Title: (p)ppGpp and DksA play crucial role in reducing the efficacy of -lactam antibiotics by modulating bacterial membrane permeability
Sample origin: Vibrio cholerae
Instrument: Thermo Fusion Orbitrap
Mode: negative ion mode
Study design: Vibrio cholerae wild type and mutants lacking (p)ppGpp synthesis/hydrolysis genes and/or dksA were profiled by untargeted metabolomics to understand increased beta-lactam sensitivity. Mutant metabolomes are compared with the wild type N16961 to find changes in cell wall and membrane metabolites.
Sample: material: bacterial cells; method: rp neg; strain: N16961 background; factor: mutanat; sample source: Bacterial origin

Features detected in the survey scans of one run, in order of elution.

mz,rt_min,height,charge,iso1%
554.8907,12.55,4.3e3,-,-
595.8596,12.55,4.3e3,-,-
646.8572,12.55,4.2e3,-,-
616.8613,12.55,3.4e3,-,-
617.2233,12.55,2.8e3,-,-
350.9285,12.58,1.4e4,-,-
588.8980,12.58,9.7e3,-,-
512.8785,12.58,3.0e3,-,-
537.9006,12.61,8.8e3,-,-
181.9766,12.61,5.7e3,-,-
409.0063,12.61,5.3e3,-,-
152.9253,12.61,4.3e3,-,-
388.8915,12.61,3.7e3,-,-
238.9371,12.64,5.0e3,-,-
202.9609,12.64,4.7e3,-,-
73.0293,12.64,4.0e3,-,-
186.9339,12.64,3.7e3,-,-
136.9834,12.64,3.4e3,-,-
90.7730,12.67,6.1e3,-,-
248.8872,12.67,3.5e3,-,-
114.9896,12.70,8.1e3,-,-
656.8856,12.70,3.6e3,-,-
146.9439,12.70,3.3e3,-,-
169.0869,12.70,3.3e3,-,-
248.9222,12.70,2.8e3,-,-
152.9784,12.73,3.7e4,-,-
320.9534,12.73,6.1e3,-,-
201.1132,12.73,4.0e3,-,-
164.0352,12.73,3.4e3,-,-
192.9934,12.75,3.0e4,-,-
136.8630,12.75,1.4e4,-,-
90.9947,12.75,8.2e3,-,-
365.8856,12.75,4.4e3,-,-
96.9599,12.78,3.5e4,-,-
90.9927,12.78,1.8e4,-,-
270.9709,12.78,1.2e4,-,-
136.8618,12.78,5.7e3,-,-
164.9984,12.78,4.9e3,-,-
134.0471,12.81,2.9e4,-,-
482.8996,12.81,5.4e3,-,-
222.9500,12.81,3.1e3,-,-
140.0351,12.81,2.6e3,-,-
242.9759,12.84,9.6e3,-,-
122.8940,12.84,3.5e3,-,-
177.0404,12.84,2.6e3,-,-
159.9818,12.87,3.4e3,-,-
318.9298,12.87,3.0e3,-,-
141.0191,12.87,2.6e3,-,-
90.9952,12.90,1.0e4,-,-
596.6667,12.90,6.5e3,-,-
511.8532,12.90,3.7e3,-,-
255.2330,12.90,2.6e3,-,-
201.8892,12.93,4.9e3,-,-
606.6550,12.93,4.3e3,-,-
146.0457,12.93,3.3e3,-,-
159.9862,12.96,5.3e3,-,-
229.9373,12.96,3.7e3,-,-
254.9265,12.96,3.2e3,-,-
464.8944,12.96,3.0e3,-,-
116.0351,12.99,3.4e4,-,-
408.8872,12.99,3.8e3,-,-
354.9455,12.99,3.4e3,-,-
236.9364,12.99,3.4e3,-,-
156.0301,12.99,2.8e3,-,-
96.9694,13.02,3.8e4,-,-
314.9528,13.02,3.8e3,-,-
76.0119,13.02,3.4e3,-,-
617.2224,13.02,3.4e3,-,-
336.9307,13.02,3.0e3,-,-
171.8317,13.05,4.7e3,-,-
340.8998,13.05,4.7e3,-,-
561.5405,13.05,4.6e3,-,-
204.9246,13.05,4.5e3,-,-
232.9445,13.05,3.6e3,-,-
238.9571,13.05,3.1e3,-,-
111.0086,13.08,4.0e3,-,-
131.9799,13.08,2.6e3,-,-
315.9335,13.08,2.4e3,-,-
177.9662,13.08,2.2e3,-,-
142.9750,13.11,4.6e3,-,-
444.8902,13.11,4.1e3,-,-
223.9629,13.14,1.4e4,-,-
100.0038,13.14,4.2e3,-,-
185.1183,13.14,3.1e3,-,-
174.8289,13.17,5.5e3,-,-
378.8967,13.17,4.4e3,-,-
306.9243,13.17,3.2e3,-,-
554.8909,13.17,2.5e3,-,-
99.0086,13.20,1.4e4,-,-
91.0146,13.20,1.3e4,-,-
266.9521,13.20,5.9e3,-,-
392.9301,13.20,3.6e3,-,-
387.8762,13.20,3.4e3,-,-
76.9878,13.20,3.3e3,-,-
280.9414,13.23,4.3e3,-,-
250.1450,13.23,3.8e3,-,-
193.9519,13.23,3.7e3,-,-
455.8635,13.23,2.2e3,-,-
435.8574,13.26,4.3e3,-,-
348.9284,13.26,3.4e3,-,-
